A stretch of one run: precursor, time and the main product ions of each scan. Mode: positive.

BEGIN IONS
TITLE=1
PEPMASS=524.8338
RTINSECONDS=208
89.0614 666
133.0858 946
175.1024 258
177.1107 999
221.1360 189
232.1389 255
311.0822 164
330.7027 231
333.0683 173
339.1953 180
351.2097 264
395.2161 164
397.2398 184
409.4844 171
510.3391 171
516.8238 275
523.2302 158
523.2681 302
END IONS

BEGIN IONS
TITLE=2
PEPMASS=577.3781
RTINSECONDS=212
89.0635 428
133.0866 999
135.0923 289
177.1101 423
193.0484 437
221.1350 227
232.1268 249
237.0763 406
265.1632 258
274.1726 258
542.3657 254
560.3447 229
563.2664 680
568.8541 732
568.8956 225
569.3560 695
571.3331 393
575.2820 243
END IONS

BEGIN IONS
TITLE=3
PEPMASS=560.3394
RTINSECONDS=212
89.0629 231
120.0822 172
124.0812 136
133.0869 999
154.1099 160
175.0955 228
177.1127 555
177.2108 163
193.0515 323
199.1271 348
217.1075 171
221.1446 228
221.8712 162
235.1219 148
243.1539 151
265.1659 278
309.1942 205
557.2155 153
END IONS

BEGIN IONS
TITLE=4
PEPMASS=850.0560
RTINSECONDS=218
206.1474 191
236.9673 172
239.1395 168
246.9211 168
444.2481 259
454.9459 191
515.3121 187
652.8458 205
675.9756 343
697.0182 224
808.0045 999
808.7448 168
809.0040 461
811.3835 170
813.2510 222
830.7388 275
833.4441 345
850.0546 543
END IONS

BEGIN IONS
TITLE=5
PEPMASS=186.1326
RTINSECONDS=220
75.0256 75
99.0605 41
113.9620 51
117.9867 50
120.0441 42
127.0655 51
127.0946 210
145.1038 438
146.1080 175
161.9713 60
163.1158 999
163.9429 64
164.1105 64
165.1242 52
167.1080 71
181.1254 83
182.1249 38
186.1295 837
END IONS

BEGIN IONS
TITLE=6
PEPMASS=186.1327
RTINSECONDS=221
75.0212 27
99.0630 47
103.0636 22
121.0284 74
127.0968 130
128.1016 27
135.0831 28
145.1049 255
145.9287 28
157.9440 24
163.1146 500
164.1228 28
165.1195 25
168.1254 62
170.1539 23
181.1291 48
186.1314 999
END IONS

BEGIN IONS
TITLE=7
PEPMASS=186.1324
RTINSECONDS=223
75.0264 31
99.0622 28
116.0515 38
127.0972 142
128.9544 31
145.1040 333
146.1071 52
146.9505 24
147.1081 25
149.0204 27
159.9878 30
161.1001 30
163.1148 591
164.1177 93
168.1198 39
181.1214 26
182.1255 25
186.1309 999
END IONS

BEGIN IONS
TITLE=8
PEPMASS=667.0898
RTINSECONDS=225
190.9502 75
199.9274 63
208.9690 69
243.9307 80
270.0032 71
287.9528 62
329.9540 149
331.9555 63
367.2247 73
441.1062 88
446.3415 61
540.0136 70
541.0009 58
558.0288 84
622.0264 999
623.0311 223
664.0318 71
664.4732 76
END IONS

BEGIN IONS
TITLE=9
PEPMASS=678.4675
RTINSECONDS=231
129.1028 811
133.0841 905
134.0886 752
216.1336 999
296.1823 572
337.2508 897
376.1929 624
402.0143 735
464.8119 752
476.2281 735
513.4089 555
518.9965 615
526.1653 692
587.9220 632
593.3276 649
630.3150 905
655.3497 589
660.3477 589
END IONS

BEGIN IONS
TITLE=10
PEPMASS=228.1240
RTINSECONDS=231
93.0693 235
123.1193 293
167.1172 375
186.9543 221
210.1093 86
228.1201 999
END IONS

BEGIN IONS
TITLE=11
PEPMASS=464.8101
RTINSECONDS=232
90.0621 384
115.0724 356
147.1009 265
149.0224 405
166.1232 321
177.1135 535
191.1298 230
193.0525 999
229.1495 259
237.0845 423
242.7803 363
277.1567 265
307.1151 433
307.1390 241
310.0304 304
355.4097 255
365.1645 290
372.1419 238
END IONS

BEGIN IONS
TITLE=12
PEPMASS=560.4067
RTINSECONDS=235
89.0621 353
133.0871 244
147.0993 250
159.0291 250
243.1517 235
270.0729 303
277.1786 232
291.0847 226
311.0852 247
360.0063 429
368.9660 282
481.2601 232
486.7309 273
543.2438 261
543.3837 314
544.3672 235
548.4960 229
560.4028 999
END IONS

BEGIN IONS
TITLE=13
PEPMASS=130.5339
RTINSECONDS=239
83.0973 531
90.9060 999
113.9652 936
END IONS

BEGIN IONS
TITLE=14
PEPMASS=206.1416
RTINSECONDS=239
76.0748 911
117.0513 999
128.0830 852
163.9496 695
188.1227 881
END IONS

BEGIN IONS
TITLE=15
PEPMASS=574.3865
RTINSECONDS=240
89.0593 377
103.0462 297
133.0868 472
191.1273 239
193.0516 999
219.1615 210
237.0727 357
243.1205 222
278.1131 285
296.1960 227
299.9569 250
323.2133 239
368.7459 348
441.2677 294
472.7818 259
479.0136 262
537.0933 222
558.3501 219
END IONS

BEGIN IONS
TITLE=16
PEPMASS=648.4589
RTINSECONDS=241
103.0414 188
201.1348 142
205.1373 162
264.1870 131
265.1695 186
320.0407 129
423.2953 123
476.7706 239
488.2397 168
500.2012 125
533.9999 285
545.0367 133
615.2404 131
632.4151 182
641.3398 133
646.3824 164
646.4354 150
648.4550 999
END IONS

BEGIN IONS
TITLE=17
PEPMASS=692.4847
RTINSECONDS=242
101.0632 144
130.0883 129
133.0846 159
159.1057 151
177.1153 242
245.1338 138
245.1631 151
248.1215 129
307.2037 140
339.1698 142
370.0668 140
375.2173 132
465.2732 146
482.3718 142
503.6888 129
529.3500 187
676.4494 161
692.4788 999
END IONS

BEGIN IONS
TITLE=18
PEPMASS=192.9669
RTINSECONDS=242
107.0520 999
135.0440 406
147.1140 468
149.0195 773
174.9547 937
179.1724 86
192.9709 539
END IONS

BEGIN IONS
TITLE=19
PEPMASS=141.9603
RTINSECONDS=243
82.0287 299
97.9675 999
END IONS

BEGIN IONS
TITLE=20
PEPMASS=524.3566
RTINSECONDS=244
89.0594 262
117.0978 177
133.0860 999
158.0929 211
160.0964 239
166.0906 241
223.1804 269
247.7843 191
283.1706 179
295.6914 227
298.1596 200
360.7432 214
365.2802 193
445.0226 158
491.2951 305
503.3416 147
507.2838 142
522.3711 202
END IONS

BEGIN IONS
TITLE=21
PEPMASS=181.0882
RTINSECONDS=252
77.0441 28
89.0613 14
95.0514 100
95.9778 21
97.9698 41
111.9697 18
121.0292 51
138.0267 16
139.0396 999
139.0725 22
139.9626 32
140.0138 16
140.0455 85
141.9563 38
157.9376 14
159.9705 21
163.9769 15
181.0858 115
END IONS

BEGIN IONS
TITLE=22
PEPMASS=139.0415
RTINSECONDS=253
95.0511 235
96.0622 12
120.0519 35
121.0261 116
126.9669 14
139.0395 999
END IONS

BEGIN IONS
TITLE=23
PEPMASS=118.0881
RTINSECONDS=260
105.5221 166
118.0860 999
END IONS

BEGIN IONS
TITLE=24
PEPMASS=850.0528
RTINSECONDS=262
229.1593 148
251.9075 129
318.1335 121
402.2377 97
415.2826 159
518.1170 110
531.7120 97
541.3031 122
562.3110 121
567.0729 96
717.0396 99
758.7662 151
807.9980 999
809.0241 217
843.1302 203
846.3772 166
847.4418 165
848.3338 189
END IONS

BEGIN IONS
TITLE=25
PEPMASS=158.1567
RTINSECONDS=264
102.0836 259
106.9051 45
117.9362 283
128.9485 261
135.9508 239
158.1534 999
END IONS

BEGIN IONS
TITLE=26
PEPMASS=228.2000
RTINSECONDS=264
129.0871 326
163.1524 159
204.8324 203
211.1718 999
211.2120 35
212.0826 156
228.1979 285
END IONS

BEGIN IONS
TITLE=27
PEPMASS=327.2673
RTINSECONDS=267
103.0785 999
106.0247 528
208.1332 557
211.0658 721
226.2637 500
232.0121 442
266.9799 478
269.0846 371
270.9698 535
283.2378 250
286.2722 564
287.1932 157
288.0186 471
292.1179 514
294.9354 235
END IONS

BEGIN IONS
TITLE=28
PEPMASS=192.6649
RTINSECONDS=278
93.0719 999
END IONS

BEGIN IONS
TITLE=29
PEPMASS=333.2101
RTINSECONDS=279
109.0984 664
132.0526 693
173.0950 567
173.1259 552
197.0392 999
200.1299 589
241.1918 768
243.2099 574
251.1869 992
256.1904 679
269.1764 522
271.2063 984
272.1660 522
279.2232 775
287.1996 977
288.2112 716
313.0977 619
317.2136 686
END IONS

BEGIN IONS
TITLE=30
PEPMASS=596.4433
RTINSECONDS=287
131.0709 115
133.0854 159
161.1016 164
206.1363 110
235.1554 123
276.9767 135
345.2064 130
352.2241 148
371.2321 164
377.0465 113
391.1783 166
411.1043 151
429.1785 189
473.1500 139
481.2349 205
545.2078 116
562.3287 148
596.4374 999
END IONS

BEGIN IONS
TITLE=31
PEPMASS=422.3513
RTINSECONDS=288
173.1333 47
176.1319 49
183.9785 55
203.1791 89
220.1657 77
223.1550 64
267.9154 57
286.2838 105
330.2938 42
331.2994 40
381.8185 52
393.1960 47
401.0488 45
404.2336 55
404.8126 49
420.3294 110
420.3773 41
422.3468 999
END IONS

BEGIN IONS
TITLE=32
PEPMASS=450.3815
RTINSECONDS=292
149.0231 61
205.1417 51
207.1743 62
289.0840 65
300.2937 143
308.7615 59
313.2079 47
388.3300 57
389.3558 74
398.1771 53
399.1902 51
402.1655 56
407.1342 63
432.2731 52
433.3663 49
448.3288 60
448.3806 74
450.3775 999
END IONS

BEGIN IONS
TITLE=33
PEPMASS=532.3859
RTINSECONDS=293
116.9679 305
133.0813 218
171.0660 201
206.0558 283
243.1193 649
244.1114 238
343.8964 263
356.2742 193
358.2563 218
364.1914 971
400.1972 221
443.3250 252
444.3257 372
450.3943 260
456.1348 201
489.2220 230
517.3417 190
532.3782 999
END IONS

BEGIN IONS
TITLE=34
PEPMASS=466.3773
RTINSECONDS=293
85.0637 76
101.0644 71
111.1194 60
160.0926 67
175.1340 81
177.1173 65
242.2478 181
314.2666 49
401.2515 59
419.1519 55
419.3542 62
450.0407 54
450.3105 61
463.7931 46
464.1286 47
464.2679 55
464.3490 133
466.3742 999
END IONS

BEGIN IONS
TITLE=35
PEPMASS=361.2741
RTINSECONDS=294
183.1756 60
212.2399 277
216.0963 91
225.0332 16
226.2167 999
226.9560 57
227.2178 221
231.1319 30
250.0590 105
250.1463 89
260.2375 46
298.2778 116
340.2087 59
359.2117 126
END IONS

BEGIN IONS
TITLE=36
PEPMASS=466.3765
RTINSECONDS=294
133.0878 231
216.1262 221
233.0758 278
235.1632 246
267.2249 213
287.1996 231
299.0637 208
314.2641 218
315.9801 252
320.2442 189
339.1582 213
378.2782 208
395.2823 192
405.2740 226
428.8697 241
449.3307 202
464.3545 202
466.3724 999
END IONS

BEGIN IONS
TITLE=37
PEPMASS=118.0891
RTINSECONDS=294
118.0877 999
END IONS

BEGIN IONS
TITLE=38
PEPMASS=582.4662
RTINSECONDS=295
89.0597 719
133.0879 350
173.0958 300
177.1156 423
193.0460 300
205.1028 326
212.2412 500
238.2513 323
243.1554 310
287.2249 356
300.2909 999
344.3121 703
385.2858 323
388.3440 303
432.3677 390
476.3944 529
478.4003 333
551.5233 310
END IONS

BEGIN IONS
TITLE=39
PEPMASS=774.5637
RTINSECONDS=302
159.0684 126
221.1444 77
228.1271 99
254.2081 83
272.0927 96
369.1439 83
419.0217 83
423.1498 106
449.2281 114
476.4084 100
506.4044 89
512.7355 89
549.3154 96
588.2595 77
640.0913 81
736.2599 85
756.5416 89
774.5583 999
END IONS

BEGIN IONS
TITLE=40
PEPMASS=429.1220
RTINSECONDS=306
80.9471 113
134.9769 127
159.1385 132
177.1149 115
193.0486 165
210.1230 116
216.1105 137
223.1536 140
245.1306 112
254.2453 938
255.2553 104
298.2765 104
314.0771 113
341.0607 124
353.8572 105
359.0732 116
385.0837 351
429.1200 999
END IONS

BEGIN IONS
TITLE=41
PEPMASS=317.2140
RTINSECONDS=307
95.0895 180
107.0733 142
109.1047 194
161.1348 185
172.1194 166
184.1191 187
199.1491 190
233.1560 166
243.1367 126
254.2579 158
261.2226 133
263.2327 216
266.1885 125
271.0578 161
279.1926 139
299.2067 173
301.1532 144
317.2159 999
END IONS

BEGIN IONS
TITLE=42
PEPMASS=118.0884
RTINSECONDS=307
116.3503 50
118.0877 999
END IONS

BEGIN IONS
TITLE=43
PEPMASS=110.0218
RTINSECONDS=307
78.0012 133
87.0053 380
90.0097 505
92.9032 299
98.0157 431
98.9801 96
99.0113 339
110.0211 999
END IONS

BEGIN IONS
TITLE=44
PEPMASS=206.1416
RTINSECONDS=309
84.9610 935
115.0771 999
142.1288 974
170.1269 718
186.9541 743
194.2141 256
END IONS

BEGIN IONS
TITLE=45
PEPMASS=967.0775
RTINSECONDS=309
248.0858 50
321.9304 49
337.2536 61
389.9361 47
429.1196 69
566.9348 56
573.1412 51
577.1292 109
659.0554 77
677.9751 149
789.9973 101
912.5500 78
922.0101 999
922.2500 56
923.0049 271
923.9979 80
925.0887 64
965.5390 55
END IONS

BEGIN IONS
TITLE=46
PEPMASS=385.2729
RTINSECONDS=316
137.0937 20
175.9664 21
185.0922 999
185.1763 25
186.0942 73
199.1452 18
203.1048 348
204.1116 31
237.0243 25
277.2643 19
335.2892 24
341.2266 25
342.2115 47
366.1691 31
366.2674 32
369.1868 22
369.2427 23
385.2697 120
END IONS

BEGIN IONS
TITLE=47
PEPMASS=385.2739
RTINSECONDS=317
126.0744 223
185.0725 166
185.0920 999
203.1040 357
209.1069 160
238.1118 194
253.0046 223
260.1495 96
273.0948 160
295.2238 116
318.2286 137
331.1960 228
359.0624 176
362.2464 148
366.1658 207
368.2010 88
383.3280 140
383.3737 83
END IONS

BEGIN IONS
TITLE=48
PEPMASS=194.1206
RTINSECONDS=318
109.9649 273
125.9614 164
136.8858 178
153.0999 310
194.1172 999
END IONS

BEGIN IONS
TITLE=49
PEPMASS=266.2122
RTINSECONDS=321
118.1461 26
123.1206 93
139.0334 35
224.1629 70
249.1703 115
263.8486 66
266.2106 999
END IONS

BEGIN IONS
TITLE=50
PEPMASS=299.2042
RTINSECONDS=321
152.0670 106
159.1187 162
173.1317 146
183.1110 101
193.1013 139
197.1401 204
212.1529 129
220.1249 113
224.1501 140
238.1697 220
239.1286 167
240.1487 116
253.1953 999
254.1984 194
263.1883 118
281.1875 159
282.1976 149
283.1928 128
END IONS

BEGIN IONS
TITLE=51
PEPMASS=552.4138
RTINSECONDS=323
82.0341 131
136.0947 108
143.1109 108
175.1171 112
269.1948 125
303.2094 111
314.2623 222
358.2973 515
359.2981 175
380.2664 145
398.2377 110
402.3229 999
403.3267 257
444.1920 108
446.3484 383
487.4698 120
550.6221 345
552.4143 368
END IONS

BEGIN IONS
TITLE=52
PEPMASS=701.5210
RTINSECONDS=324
89.0633 283
177.1104 132
204.1345 151
335.2655 136
358.2970 332
395.1807 129
402.3262 203
446.3520 400
448.3596 133
490.3747 305
490.5355 160
534.3915 288
534.4151 273
536.3971 141
578.4234 167
684.4846 999
685.5009 208
685.5651 135
END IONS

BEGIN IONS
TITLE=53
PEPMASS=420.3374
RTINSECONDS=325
121.0375 76
210.9222 56
226.2175 999
227.2202 157
236.9792 77
238.1613 138
271.2142 73
316.2639 43
337.1154 56
337.2767 61
343.1848 61
360.2277 40
376.3009 76
377.9880 47
381.0129 39
383.0911 40
384.2965 55
396.1646 44
END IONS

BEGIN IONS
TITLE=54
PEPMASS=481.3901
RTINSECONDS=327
122.0773 216
136.0860 156
155.0914 154
174.8819 170
226.2182 999
227.2191 230
273.0486 135
300.1613 142
301.2284 250
305.1017 190
307.2792 146
311.1261 324
312.1228 166
377.2161 214
387.2309 223
464.3573 872
465.3632 290
466.3529 202
END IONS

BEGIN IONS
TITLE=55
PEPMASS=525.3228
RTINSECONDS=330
85.1049 98
133.0874 183
177.1173 120
181.1232 127
217.1029 100
261.1325 152
291.2682 102
314.2730 100
322.2776 130
405.2644 115
412.3228 113
423.5066 120
434.6863 167
454.2038 115
479.0022 118
523.3082 98
523.3679 102
525.3159 999
END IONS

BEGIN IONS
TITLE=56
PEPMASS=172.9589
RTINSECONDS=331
103.0770 764
131.9282 377
135.1157 811
149.9417 783
150.9389 858
160.0992 999
172.9619 971
END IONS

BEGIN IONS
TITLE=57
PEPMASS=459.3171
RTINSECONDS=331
109.1033 112
187.1492 300
227.1777 80
241.1995 102
248.1704 102
255.2128 119
351.2588 96
353.2808 95
369.2732 74
395.2994 495
397.3143 110
411.2849 130
423.2926 80
439.2816 93
441.2987 999
442.3015 294
443.3089 74
459.3192 142
END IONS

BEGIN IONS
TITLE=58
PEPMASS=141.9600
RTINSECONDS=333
97.9720 999
138.9951 256
END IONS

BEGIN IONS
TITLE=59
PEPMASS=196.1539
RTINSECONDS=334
125.9639 149
151.0940 102
155.1266 186
173.1438 474
174.1393 355
179.1090 109
196.1519 999
END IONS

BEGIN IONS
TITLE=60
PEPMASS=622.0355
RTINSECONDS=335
193.0504 28
221.1405 41
228.9087 33
248.9890 39
254.9179 30
290.9202 36
307.2076 33
331.9519 74
339.1933 32
373.9661 44
391.9713 36
393.9686 40
413.9687 43
455.9911 29
477.9893 29
540.0098 67
590.0748 31
622.0275 999
END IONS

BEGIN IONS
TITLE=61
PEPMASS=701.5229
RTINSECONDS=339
107.0781 331
150.0460 307
156.9878 351
177.1149 338
228.2077 304
237.1652 283
249.1662 607
344.1674 297
388.9521 354
399.1605 354
402.3140 415
447.3642 348
505.3842 270
535.4092 439
589.7869 456
640.8656 280
646.8029 307
684.4894 999
END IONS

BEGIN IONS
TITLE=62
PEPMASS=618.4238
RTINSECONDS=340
186.9003 104
193.1103 139
205.0237 157
221.1379 141
284.1345 136
290.9290 125
331.9609 141
332.9487 99
333.9506 142
373.9625 144
393.9638 96
455.9978 97
477.0038 103
540.0096 276
558.1493 164
616.3399 115
616.4595 103
618.4178 999
END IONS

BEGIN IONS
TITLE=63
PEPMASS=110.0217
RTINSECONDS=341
77.9990 189
89.5085 764
98.5128 999
110.0210 999
END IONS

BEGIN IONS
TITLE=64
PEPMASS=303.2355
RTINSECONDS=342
91.0510 165
109.0992 173
112.1191 178
125.1291 178
148.1202 154
159.1190 276
165.1309 203
173.1335 196
177.1248 184
179.1157 208
193.1180 527
213.2438 152
255.2065 157
257.2164 184
258.2372 297
275.2397 173
285.2290 215
303.2332 999
END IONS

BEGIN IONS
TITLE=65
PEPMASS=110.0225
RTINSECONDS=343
87.0040 261
90.0924 77
90.9500 187
99.0125 214
100.0160 239
110.0225 999
END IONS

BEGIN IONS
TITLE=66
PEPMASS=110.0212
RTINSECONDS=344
83.0071 67
99.0154 423
110.0228 999
END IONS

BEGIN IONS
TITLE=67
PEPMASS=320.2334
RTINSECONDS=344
99.1189 299
105.0690 345
111.1166 398
121.1087 306
147.1180 306
175.1500 299
185.1344 287
191.1402 341
201.1622 295
215.1736 379
216.1857 325
240.1856 283
255.2011 279
273.1884 421
273.2174 999
295.9104 318
303.2208 341
318.2296 348
END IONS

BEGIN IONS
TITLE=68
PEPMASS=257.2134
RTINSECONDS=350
117.0923 53
139.9581 43
183.1747 124
201.1870 62
203.1525 49
242.2031 49
257.2119 999
END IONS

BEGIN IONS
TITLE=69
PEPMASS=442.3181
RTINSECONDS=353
121.0990 277
137.0605 281
189.1199 344
193.0584 336
324.2414 302
358.3004 281
363.3190 995
364.3117 550
383.0787 315
383.2852 378
384.3195 273
404.2239 420
420.1614 294
424.3668 357
439.3457 260
440.2124 323
440.3591 315
442.3160 999
END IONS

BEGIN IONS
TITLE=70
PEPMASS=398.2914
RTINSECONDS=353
80.9537 281
115.0751 423
237.1536 442
281.2436 392
296.2957 196
311.1611 234
321.1793 307
321.3261 549
340.2618 292
341.2095 492
357.1404 238
359.1667 269
363.1806 354
366.1763 307
379.3127 999
380.3051 538
381.3254 265
395.1073 246
END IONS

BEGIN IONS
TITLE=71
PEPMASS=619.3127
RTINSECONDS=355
133.0909 29
143.1077 32
175.0963 34
177.1107 35
201.1142 48
229.1084 29
269.9354 41
290.9251 39
351.1830 31
375.9538 30
499.3615 57
503.3094 30
539.4169 40
540.0091 33
540.0438 32
617.2876 34
617.3920 45
619.3088 999
END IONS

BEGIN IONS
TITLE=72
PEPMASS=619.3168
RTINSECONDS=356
89.0656 305
133.0846 305
189.1306 212
229.1096 222
231.1301 252
289.9448 214
291.9435 281
396.1100 246
399.7598 279
413.9695 260
429.0039 287
477.9850 281
499.3580 999
539.4186 565
540.4348 327
616.4564 295
617.3640 479
617.4093 370
END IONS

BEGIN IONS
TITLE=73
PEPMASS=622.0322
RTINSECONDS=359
117.0928 47
145.0665 48
193.0508 40
216.1507 48
225.9426 44
302.2804 62
311.9481 49
319.2320 51
331.9625 45
351.9581 43
391.9757 64
477.9910 89
540.0101 65
599.0842 45
619.3203 411
619.4373 41
620.3192 336
622.0384 999
END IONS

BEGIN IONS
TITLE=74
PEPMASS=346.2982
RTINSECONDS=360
153.1294 22
193.7877 20
212.2211 53
217.9541 18
230.2461 21
240.2301 999
241.2296 148
242.2436 17
242.9784 12
243.0506 20
286.1253 12
302.2616 44
303.2388 19
318.2453 17
318.2827 54
319.2977 48
320.3090 17
344.2215 12
END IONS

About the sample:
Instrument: maXis
Study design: Skin swab extracts from human subjects, including lesions, were analysed by LC-MS/MS for untargeted metabolomics. Swabs were arranged on two plates, with blanks, pooled QCs, saline and lotion controls.
Preparation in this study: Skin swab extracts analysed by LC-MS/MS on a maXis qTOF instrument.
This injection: run type: pooled QC
Project: skin swabs
Keywords: skin swabs, lesions
Repository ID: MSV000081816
